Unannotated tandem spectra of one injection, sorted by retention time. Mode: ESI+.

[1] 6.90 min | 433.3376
255.214:100 / 273.225:96 / 256.219:24 / 274.228:19 / 415.327:18 / 161.135:13 / 147.120:13 / 159.120:11 / 173.135:9 / 357.283:9 / 416.329:6 / 433.340:6 / 133.103:4 / 145.103:4 / 135.118:4 / 107.086:3 / 257.220:3

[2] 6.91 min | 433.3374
255.214:100 / 273.225:88 / 274.229:23 / 256.218:22 / 161.135:17 / 415.326:16 / 147.119:15 / 173.135:10 / 357.283:10 / 159.120:8 / 433.337:6 / 416.328:5 / 113.061:5 / 133.102:4 / 145.103:4 / 135.118:3 / 107.088:3

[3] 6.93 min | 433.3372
255.215:100 / 273.225:81 / 256.218:26 / 274.229:18 / 415.326:17 / 161.134:16 / 147.118:14 / 173.135:8 / 159.118:8 / 145.104:6 / 433.334:5 / 416.332:4 / 357.284:4 / 121.101:3 / 85.067:3

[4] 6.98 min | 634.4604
291.236:100 / 133.088:91 / 247.209:88 / 89.061:37 / 177.115:36 / 165.093:34 / 617.434:30 / 147.082:28 / 121.066:25 / 634.462:23 / 292.239:22 / 248.213:14 / 335.265:14 / 618.437:13 / 221.141:13 / 209.121:12 / 85.103:12 / 491.291:12

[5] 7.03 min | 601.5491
265.257:100 / 283.268:91 / 247.246:68 / 266.260:21 / 284.271:19 / 149.135:19 / 153.130:18 / 163.151:18 / 135.119:18 / 167.146:17 / 139.114:17 / 248.250:15 / 177.167:14 / 181.162:14 / 195.177:12 / 191.183:11 / 125.098:11 / 209.193:10

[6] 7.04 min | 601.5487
265.257:100 / 283.267:91 / 247.246:69 / 266.260:23 / 149.135:20 / 284.271:19 / 153.130:19 / 163.151:18 / 135.119:17 / 167.146:17 / 139.114:17 / 177.166:15 / 248.249:14 / 181.161:14 / 195.177:13 / 191.182:11 / 125.098:11 / 121.103:11

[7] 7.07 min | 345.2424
345.242:100 / 202.084:4

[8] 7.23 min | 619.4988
321.244:100 / 322.248:20 / 540.013:3

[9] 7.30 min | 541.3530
541.351:100 / 133.087:8 / 89.060:8 / 177.114:8 / 538.346:5 / 343.229:4 / 144.079:4 / 419.261:4 / 166.090:3 / 525.293:2 / 481.233:2 / 102.069:2 / 405.193:2

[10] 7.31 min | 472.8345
133.090:100 / 177.114:91 / 89.061:67 / 166.093:36 / 437.248:34 / 343.226:34 / 102.071:34 / 221.145:34 / 144.080:33 / 165.093:30 / 419.253:29 / 412.209:27 / 375.197:25 / 146.096:25 / 90.061:24

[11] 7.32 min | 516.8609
133.088:100 / 89.061:69 / 177.114:36 / 124.083:24 / 178.119:20 / 144.079:18 / 420.264:16 / 419.226:16 / 397.270:15 / 122.066:14 / 102.069:12

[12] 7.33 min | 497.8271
497.828:100 / 133.087:32 / 413.243:28 / 431.255:26 / 177.115:17 / 419.266:15 / 395.227:13 / 481.271:13 / 89.062:11 / 144.078:11 / 289.169:9 / 343.228:7 / 432.259:7

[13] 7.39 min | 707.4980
707.500:100 / 89.060:4 / 133.087:2 / 128.956:2 / 102.072:2 / 581.372:2

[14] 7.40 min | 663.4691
663.473:100 / 133.087:6 / 102.068:2 / 537.352:2 / 317.212:2 / 277.214:2 / 89.062:2 / 234.205:2

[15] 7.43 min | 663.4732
663.472:100 / 317.213:16 / 133.088:13 / 277.214:9 / 89.062:5 / 87.047:4

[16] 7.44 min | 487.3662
487.366:100 / 128.955:4 / 121.065:4 / 317.207:3 / 449.261:2 / 121.103:2

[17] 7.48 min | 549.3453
549.346:100 / 128.954:4 / 133.088:2

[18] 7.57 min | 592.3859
592.384:100 / 133.086:21 / 89.062:8 / 166.092:5 / 144.080:5 / 319.163:3

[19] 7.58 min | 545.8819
133.088:100 / 89.060:77 / 177.116:28 / 144.077:22 / 166.090:19 / 128.954:19 / 485.373:18 / 318.187:12

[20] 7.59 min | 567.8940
133.086:100 / 89.061:42 / 144.078:34 / 526.350:30 / 177.114:25 / 368.356:22 / 166.092:21 / 82.948:21 / 526.853:19

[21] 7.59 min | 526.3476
526.345:100 / 177.116:9 / 144.077:8 / 133.089:7 / 89.062:5 / 134.093:5 / 305.169:4 / 523.348:3 / 128.953:3

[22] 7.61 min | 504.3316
504.332:100 / 89.061:25 / 133.086:22 / 177.113:18 / 144.080:12 / 375.176:10 / 376.185:5 / 481.263:5 / 502.353:5 / 391.198:5

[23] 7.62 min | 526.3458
526.346:100 / 133.088:13 / 89.060:6 / 523.834:5 / 177.112:4 / 128.954:4

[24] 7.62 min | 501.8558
397.276:100 / 133.089:86 / 89.059:79 / 177.116:74 / 499.341:59 / 500.294:45 / 319.115:43 / 166.093:39 / 481.268:39 / 373.278:35 / 375.176:33

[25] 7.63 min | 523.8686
89.061:100 / 133.087:63 / 198.871:27 / 90.978:26

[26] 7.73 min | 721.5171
721.514:100 / 133.090:10 / 177.111:6 / 113.060:5 / 580.571:5 / 373.216:5 / 501.339:4 / 144.079:4

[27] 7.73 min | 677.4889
677.489:100 / 133.089:5 / 536.553:5 / 216.927:4 / 547.349:3 / 165.093:3 / 367.204:3 / 289.269:3

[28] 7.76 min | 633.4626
633.460:100 / 133.089:11 / 353.229:10 / 631.465:9 / 89.060:6 / 299.200:6 / 373.221:4 / 339.259:4

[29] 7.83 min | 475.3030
251.049:100 / 363.177:69 / 307.113:66 / 364.179:16 / 308.118:16 / 252.054:13 / 475.301:6 / 419.238:5 / 472.336:3

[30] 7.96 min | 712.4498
712.446:100 / 133.088:13 / 89.060:7 / 693.430:6 / 177.111:5 / 102.067:5 / 124.080:5 / 221.128:4 / 325.216:4

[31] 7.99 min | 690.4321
690.432:100 / 550.561:85 / 551.563:26 / 133.089:8 / 552.539:7 / 193.120:6 / 178.117:5 / 651.415:5 / 325.229:5

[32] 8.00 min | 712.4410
712.441:100 / 73.030:10 / 89.060:8 / 325.212:6 / 668.910:6 / 669.422:5 / 421.246:5

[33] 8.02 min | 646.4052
646.405:100 / 644.020:14 / 89.061:9 / 177.112:9 / 128.956:9 / 144.075:9 / 325.215:8 / 147.087:5

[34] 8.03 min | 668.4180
668.419:100 / 133.086:17 / 177.114:7 / 233.199:7 / 326.220:6 / 168.105:6

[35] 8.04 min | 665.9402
133.086:100 / 124.085:40 / 177.114:35 / 89.061:32 / 299.258:30 / 664.375:29

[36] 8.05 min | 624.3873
622.035:100 / 540.011:12 / 477.995:4 / 558.022:4

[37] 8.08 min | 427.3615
165.094:100 / 205.126:18 / 191.110:18 / 177.094:13 / 149.100:11 / 427.356:11 / 189.096:9 / 233.155:8 / 203.108:7 / 107.088:6 / 189.128:5 / 163.116:5 / 231.141:5 / 218.134:5

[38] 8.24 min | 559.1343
559.136:100 / 357.072:20 / 356.076:15 / 223.066:15 / 283.053:13 / 301.214:12 / 301.064:11 / 281.054:11 / 358.075:11 / 224.066:9 / 225.060:9 / 267.001:8 / 268.999:8 / 209.032:7 / 355.076:6 / 282.055:6 / 207.033:5 / 208.035:5

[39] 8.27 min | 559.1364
559.136:100 / 357.074:24 / 225.063:19 / 223.065:18 / 358.067:13 / 301.061:12 / 283.048:10 / 557.338:9 / 207.036:9 / 356.075:9 / 224.066:8 / 301.214:7 / 282.057:7 / 226.054:7 / 299.056:7 / 300.065:6 / 73.047:6 / 128.955:5

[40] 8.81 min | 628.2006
355.074:100 / 223.066:54 / 281.054:43 / 267.001:36 / 356.074:33 / 299.065:27 / 285.013:25 / 341.021:22 / 357.072:20 / 207.035:19 / 225.048:18 / 371.105:17 / 73.048:14 / 224.067:12 / 359.032:11 / 429.092:10 / 149.047:10 / 268.003:10

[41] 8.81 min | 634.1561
634.155:100 / 358.072:14 / 356.073:14 / 357.072:14 / 223.065:7 / 355.074:6 / 301.063:5 / 224.065:5 / 359.066:5 / 283.051:5 / 282.051:4 / 268.995:4 / 299.067:3 / 225.044:3 / 268.005:3 / 281.052:3 / 225.065:3 / 285.015:3

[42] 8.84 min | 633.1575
633.154:100 / 357.071:19 / 355.073:14 / 225.049:8 / 223.067:7 / 269.002:7 / 283.048:7 / 356.075:7 / 281.053:6 / 287.012:5 / 224.067:5 / 267.998:5 / 227.044:5 / 267.002:4 / 333.119:4 / 343.020:4 / 73.048:4 / 300.068:4

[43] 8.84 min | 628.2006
355.073:100 / 223.066:36 / 267.000:31 / 356.072:30 / 281.054:29 / 625.397:28 / 357.071:24 / 299.066:22 / 207.034:16 / 225.047:16 / 626.405:15 / 341.020:13 / 282.055:13 / 429.092:12 / 285.014:11 / 371.100:11 / 300.070:10 / 359.033:10

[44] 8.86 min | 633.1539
633.155:100 / 355.071:16 / 357.071:15 / 356.074:13 / 223.066:13 / 224.067:8 / 299.061:8 / 225.045:8 / 359.068:7 / 358.067:6 / 281.056:6 / 343.019:5 / 341.019:5 / 269.000:5 / 149.046:5 / 333.123:4 / 268.001:4 / 267.005:4

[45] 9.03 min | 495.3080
495.304:100 / 493.318:71 / 184.891:12 / 492.373:5

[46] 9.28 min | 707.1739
707.173:100 / 357.072:15 / 223.067:7 / 355.071:7 / 431.089:6 / 184.075:6 / 358.073:5 / 356.078:5 / 281.057:5 / 267.001:4 / 343.019:3 / 361.030:3 / 283.052:3 / 268.997:2 / 341.022:2 / 285.012:2 / 342.017:2 / 372.101:2

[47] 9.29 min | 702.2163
355.073:100 / 356.073:36 / 341.022:35 / 223.066:33 / 281.052:26 / 267.001:21 / 299.065:21 / 357.072:20 / 429.091:18 / 371.104:18 / 184.074:16 / 285.012:16 / 359.033:15 / 342.022:10 / 430.092:10 / 207.036:8 / 297.084:8 / 372.107:7

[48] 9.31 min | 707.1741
707.173:100 / 357.070:10 / 184.074:8 / 355.069:7 / 223.065:6 / 356.077:6 / 373.101:4 / 283.054:4 / 341.020:4 / 269.003:4 / 281.053:4 / 268.006:3 / 431.096:3 / 301.060:3 / 286.014:3 / 300.072:3 / 342.019:3 / 224.066:3

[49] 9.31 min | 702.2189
355.073:100 / 341.022:41 / 223.068:40 / 356.076:37 / 281.053:35 / 299.065:27 / 184.076:24 / 371.104:21 / 359.033:19 / 357.069:19 / 267.000:17 / 372.105:17 / 285.011:17 / 430.085:14 / 429.095:14 / 207.036:13 / 224.065:13 / 225.045:11

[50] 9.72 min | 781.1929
781.191:100 / 357.070:14 / 356.073:13 / 355.073:12 / 281.054:7 / 282.055:6 / 373.104:6 / 358.071:5 / 343.023:5 / 223.066:5 / 283.053:4 / 372.101:4 / 361.034:4 / 371.101:4 / 341.020:3 / 225.055:3 / 431.089:3 / 300.070:3

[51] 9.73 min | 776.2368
355.073:100 / 281.054:41 / 223.066:41 / 356.072:34 / 341.020:33 / 371.103:28 / 299.064:27 / 429.092:26 / 357.071:23 / 267.001:21 / 359.032:17 / 372.104:13 / 147.067:13 / 297.083:12 / 285.011:12 / 282.053:12 / 445.121:11 / 430.090:11

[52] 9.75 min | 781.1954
781.192:100 / 356.074:18 / 357.073:14 / 355.072:10 / 371.103:8 / 281.055:7 / 358.070:7 / 343.017:6 / 223.067:5 / 300.065:5 / 372.104:5 / 299.068:5 / 431.088:5 / 359.031:4 / 224.068:4 / 342.021:4 / 268.001:4 / 285.008:4

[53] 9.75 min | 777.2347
355.073:100 / 356.072:28 / 223.066:28 / 341.020:26 / 281.053:23 / 371.104:21 / 429.091:20 / 299.064:19 / 359.035:18 / 267.001:18 / 285.013:16 / 357.071:14 / 342.021:12 / 297.085:10 / 445.120:10 / 225.052:8 / 73.048:8 / 343.018:8

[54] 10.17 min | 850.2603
355.073:100 / 371.104:34 / 429.092:29 / 356.073:24 / 341.018:24 / 281.054:21 / 357.070:20 / 359.031:18 / 223.068:18 / 299.068:15 / 445.123:13 / 430.092:13 / 431.090:11 / 267.000:11 / 285.014:10 / 372.103:10 / 297.081:9 / 342.021:8

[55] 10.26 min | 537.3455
537.343:100 / 282.282:33 / 283.278:11 / 299.309:8 / 281.051:7 / 281.296:5 / 184.889:4 / 216.929:4 / 299.062:4 / 535.343:4 / 80.948:4

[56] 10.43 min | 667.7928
667.789:100 / 158.967:9 / 226.953:7 / 184.890:6 / 216.924:6 / 80.950:4 / 107.971:4 / 101.059:4 / 431.260:4 / 447.290:4

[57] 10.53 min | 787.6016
187.037:100 / 787.603:42 / 623.554:13 / 188.040:6 / 237.081:6 / 218.923:5 / 624.556:5 / 785.585:5 / 341.019:3 / 189.042:3 / 216.924:3 / 281.048:3

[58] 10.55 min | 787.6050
187.038:100 / 787.602:63 / 623.557:14 / 188.042:8 / 624.558:7 / 216.925:5 / 226.952:5 / 355.075:4 / 175.039:4

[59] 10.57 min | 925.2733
355.072:100 / 356.073:35 / 371.104:31 / 429.091:25 / 341.021:25 / 357.070:22 / 281.053:21 / 359.029:19 / 445.122:15 / 267.001:15 / 372.102:12 / 285.009:11 / 430.092:10 / 223.065:10 / 299.064:9 / 342.021:8 / 297.086:7 / 373.100:6

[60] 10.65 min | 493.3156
493.318:100 / 184.892:5 / 491.319:3 / 242.850:3 / 155.070:3

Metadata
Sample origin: Homo sapiens
Acquired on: maXis
Preparation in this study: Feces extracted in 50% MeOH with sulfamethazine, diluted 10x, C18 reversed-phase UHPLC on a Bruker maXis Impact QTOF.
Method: C18 RP-UHPLC, Bruker maXis Impact
Clinical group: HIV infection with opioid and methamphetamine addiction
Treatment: with buffer
Extract: 50% methanol
Material: feces
Data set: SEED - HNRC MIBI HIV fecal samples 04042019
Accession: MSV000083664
